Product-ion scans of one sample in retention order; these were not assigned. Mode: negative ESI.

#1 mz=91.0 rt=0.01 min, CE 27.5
91.0 999
58.9 42
71.0 35
88.9 23

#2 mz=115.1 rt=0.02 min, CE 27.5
114.9 999
97.1 22
70.9 11

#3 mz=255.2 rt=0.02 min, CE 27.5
236.9 999
255.0 868
247.0 201
211.1 137
165.8 115
238.0 110
232.8 83
235.5 81
193.1 76
212.0 74
245.5 68
166.8 42
227.1 39
184.2 33
182.9 30
210.1 29
198.9 23
207.7 21
209.2 21
111.2 21
160.0 14

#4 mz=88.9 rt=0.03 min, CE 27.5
88.9 999
87.9 61

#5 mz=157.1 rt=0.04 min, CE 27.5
157.1 999
139.0 81
113.0 65
111.2 11
95.2 11
130.0 8
99.0 7
94.0 6
70.9 6
129.1 5

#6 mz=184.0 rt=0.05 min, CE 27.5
139.1 999
165.0 505
140.0 210
89.0 181
101.0 149
109.2 148
132.8 127
113.1 111
165.8 109
69.0 82
57.0 80
154.9 71
141.0 55
156.0 47
125.0 43
167.1 35
92.0 33
107.0 29
184.0 29
73.0 28
137.2 26
153.0 25
135.0 21
124.2 20
163.9 19
121.1 15
144.0 15

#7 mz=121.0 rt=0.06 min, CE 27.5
120.9 999
77.0 35

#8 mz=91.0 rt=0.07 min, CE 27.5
90.9 999
71.0 77
59.0 55
88.8 20

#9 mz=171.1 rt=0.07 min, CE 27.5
171.0 999
127.0 390
153.0 170
152.0 90
125.2 81
126.2 76
128.0 51
99.1 43
154.1 34
141.9 31
97.0 22
109.1 20
113.0 20
83.0 15
100.0 13
138.0 13
87.0 12
111.1 12
149.9 10
59.0 9

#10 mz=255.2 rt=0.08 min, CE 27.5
236.9 999
255.0 385
245.4 265
236.2 250
211.0 178
239.1 158
238.0 121
193.2 93
192.0 72
148.0 69
166.9 47
127.0 39
198.1 34
97.2 31
211.9 29
213.1 26
190.2 25
247.0 19
137.0 18
148.9 15
226.2 12
228.7 11
133.9 11

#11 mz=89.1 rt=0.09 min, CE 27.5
89.0 999
88.0 105

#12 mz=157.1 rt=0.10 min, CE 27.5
157.0 999
139.0 73
113.0 61
128.9 24
98.8 17
136.0 17
110.9 13
151.2 12
91.0 5

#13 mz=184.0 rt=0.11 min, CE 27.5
165.1 999
139.1 932
89.1 447
123.1 376
101.1 196
108.8 194
125.0 188
140.9 131
155.1 118
166.0 100
137.2 82
68.8 81
140.1 75
164.0 75
111.0 58
98.8 52
56.9 50
147.3 48
113.1 45
131.8 36
133.0 35
73.0 29
120.6 28
151.9 26
71.9 26
153.8 23
123.9 23
92.9 20

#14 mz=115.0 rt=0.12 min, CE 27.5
115.0 999
96.8 23
70.8 20

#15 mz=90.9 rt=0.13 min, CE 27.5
91.0 999
70.9 104
59.0 66
89.0 40

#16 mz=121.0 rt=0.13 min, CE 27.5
120.9 999
77.0 36
93.1 8

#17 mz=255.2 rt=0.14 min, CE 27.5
236.9 999
236.1 247
255.2 226
232.6 85
238.3 75
233.9 69
174.8 46
190.0 38
196.9 33
211.2 26
183.2 25
148.0 20
142.9 15
212.1 15
239.3 11

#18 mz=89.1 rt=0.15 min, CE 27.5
88.9 999
70.9 6

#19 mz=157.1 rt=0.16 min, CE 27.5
157.1 999
139.0 110
112.9 93
137.9 32
111.0 17
82.9 14
114.2 13
95.1 13
129.2 7
112.0 7
128.0 6

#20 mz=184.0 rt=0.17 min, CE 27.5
165.0 999
139.0 835
89.0 754
140.3 193
109.0 179
165.9 145
68.7 134
57.0 129
141.2 121
118.8 121
154.1 119
121.1 119
113.0 109
155.3 98
93.1 90
101.0 86
143.2 77
124.2 74
123.2 46
74.1 44
94.9 40
92.1 38
95.9 31
99.1 27
157.1 26
83.0 25
153.0 19
125.1 19

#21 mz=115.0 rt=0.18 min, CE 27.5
115.0 999
71.1 19
96.9 19

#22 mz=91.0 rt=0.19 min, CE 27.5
90.9 999
70.9 50
59.1 43
89.1 30

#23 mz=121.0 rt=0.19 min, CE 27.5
120.9 999
77.1 39

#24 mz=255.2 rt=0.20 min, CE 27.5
236.8 999
255.2 201
234.0 107
237.9 101
236.0 96
224.9 69
211.1 62
245.9 53
210.0 36
240.0 30
238.7 28
158.0 27
247.0 27
141.1 26
209.1 26
193.4 25
113.2 25
223.1 18
178.0 15
242.0 15
234.6 10

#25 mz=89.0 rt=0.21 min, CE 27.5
88.9 999
71.0 11

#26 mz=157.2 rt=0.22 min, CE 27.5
157.0 999
113.0 139
139.1 49
140.2 21
128.9 15
137.9 14
115.2 14
130.0 9
111.1 8
114.1 8
59.1 7
120.0 6

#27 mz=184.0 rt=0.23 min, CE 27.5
139.1 999
165.1 730
89.0 728
101.0 395
96.8 250
140.2 220
166.1 210
157.1 171
151.0 168
68.9 135
167.0 121
121.1 99
155.1 80
58.6 76
141.2 75
83.1 59
125.8 53
137.0 40
113.4 39
64.2 32
93.3 31
147.0 28
109.2 25
111.2 23
73.1 21
154.0 21
167.9 15
123.1 15

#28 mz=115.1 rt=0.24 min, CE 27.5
114.9 999
71.0 21

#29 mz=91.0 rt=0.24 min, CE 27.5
90.9 999
71.0 55
58.9 26

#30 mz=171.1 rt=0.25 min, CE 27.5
171.1 999
127.1 314
153.0 220
126.2 127
125.2 86
129.1 42
143.0 29
128.2 27
162.0 20
75.1 20
169.5 20
57.1 15
143.9 14
83.0 14
152.0 13
155.2 12
142.2 12
106.1 12
109.3 12
99.1 11
87.0 10
109.9 10
138.9 9
71.0 9
84.9 8
150.9 6
79.1 5

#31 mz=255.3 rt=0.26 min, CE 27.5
236.9 999
236.1 266
255.3 245
210.9 157
237.9 118
239.0 100
192.1 81
245.9 54
221.7 29
241.9 25
148.9 24
129.2 24
114.2 23
198.9 23
193.1 22
247.0 17
212.2 15
166.9 12
196.7 11
214.8 11

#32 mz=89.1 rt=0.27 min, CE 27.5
89.0 999
88.0 111

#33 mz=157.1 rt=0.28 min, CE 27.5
157.0 999
139.1 84
113.0 65
100.9 45
138.1 34
139.9 22
111.1 11
117.0 7
83.1 6

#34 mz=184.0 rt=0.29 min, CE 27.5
139.0 999
164.8 636
88.9 392
140.2 272
141.0 211
111.0 129
153.1 115
155.1 101
166.0 97
97.0 77
108.8 76
123.1 73
57.0 71
167.1 70
98.0 67
68.7 62
92.0 57
168.1 55
101.2 45
112.8 35
87.0 34
150.8 33
156.8 31
142.0 25
137.1 23
109.4 20
96.0 17
85.3 15

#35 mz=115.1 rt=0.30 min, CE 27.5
114.9 999
71.0 30
59.0 10
96.9 10

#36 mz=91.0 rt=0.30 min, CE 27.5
91.0 999
58.9 71
70.9 70
88.9 26

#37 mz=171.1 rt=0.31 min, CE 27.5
171.1 999
127.1 336
153.2 132
152.5 66
125.1 60
154.1 40
126.0 26
109.1 24
128.0 22
113.1 19
82.9 19
143.0 8

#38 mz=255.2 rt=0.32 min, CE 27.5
236.9 999
255.2 311
236.1 168
211.2 124
155.1 72
241.5 67
237.9 64
171.1 39
110.9 37
212.2 23
245.9 20
247.0 20
213.3 19
228.0 18
183.2 17
98.2 16
164.0 14
223.0 14
148.0 13
199.1 13
226.3 12
139.0 12

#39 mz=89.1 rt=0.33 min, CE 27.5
88.9 999
88.1 94

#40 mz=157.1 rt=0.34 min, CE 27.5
157.1 999
139.0 108
112.9 107
117.0 22
84.1 17
86.8 15
101.0 12
111.1 12
127.2 10
115.1 9
125.0 9
116.1 9

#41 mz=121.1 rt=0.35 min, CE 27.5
120.9 999
76.9 51
101.1 14

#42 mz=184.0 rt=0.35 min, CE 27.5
139.0 999
164.9 622
89.0 600
141.0 238
137.2 209
123.0 189
113.0 173
140.0 163
152.9 149
168.2 119
132.5 93
92.9 80
167.0 80
125.0 77
142.0 70
165.9 52
92.0 52
69.1 51
157.1 47
110.3 44
107.0 43
97.1 41
126.3 36
111.0 34
136.2 34
123.8 29
57.1 25
83.1 23

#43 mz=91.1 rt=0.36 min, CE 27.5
91.0 999
71.0 57
58.9 35
88.9 31

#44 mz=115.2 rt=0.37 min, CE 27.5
115.0 999
71.0 24
97.1 17

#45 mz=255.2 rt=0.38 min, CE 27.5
236.9 999
255.3 288
236.1 214
210.9 211
193.2 98
212.1 70
209.3 54
246.8 52
245.9 47
232.9 38
229.0 33
111.0 23
137.2 22
113.0 20
115.0 18
196.6 16

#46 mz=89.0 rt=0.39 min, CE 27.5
88.9 999
88.1 92

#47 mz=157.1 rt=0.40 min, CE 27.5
157.0 999
139.0 69
112.9 60
141.9 26
111.9 21
117.1 19
126.1 13
128.1 10
111.0 10
113.9 9

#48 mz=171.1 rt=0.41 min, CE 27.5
171.1 999
127.1 282
153.0 210
126.3 81
125.0 49
108.7 31
83.1 29
152.0 25
143.1 17
141.1 15
154.3 15
129.9 11
95.9 11
87.0 10

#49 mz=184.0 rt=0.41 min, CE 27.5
139.1 999
164.9 642
89.0 367
109.1 272
125.0 159
141.1 128
121.0 124
152.9 106
139.8 96
96.9 92
184.1 88
166.1 82
110.0 81
169.0 76
95.1 72
112.7 66
71.0 63
124.1 63
155.2 61
144.9 47
83.1 44
137.0 39
167.1 39
58.9 35
119.2 28
157.2 22
95.9 20
92.1 18

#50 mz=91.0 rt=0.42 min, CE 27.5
90.9 999
71.0 65
59.0 39
89.0 32

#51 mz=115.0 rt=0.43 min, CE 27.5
114.9 999
71.0 26
97.0 22
58.9 12

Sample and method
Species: Rattus norvegicus
Mass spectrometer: Thermo Q Exactive Orbitrap
Study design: Study of cerebral metabolite pools in rat brain after acute cocaine injection and after withdrawal following repeated cocaine, compared with controls.
Material: brain tissue
Method: negative mode, reversed phase C18-PFP
Sample: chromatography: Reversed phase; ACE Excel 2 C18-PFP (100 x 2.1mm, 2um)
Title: Cocaine administration and withdrawal
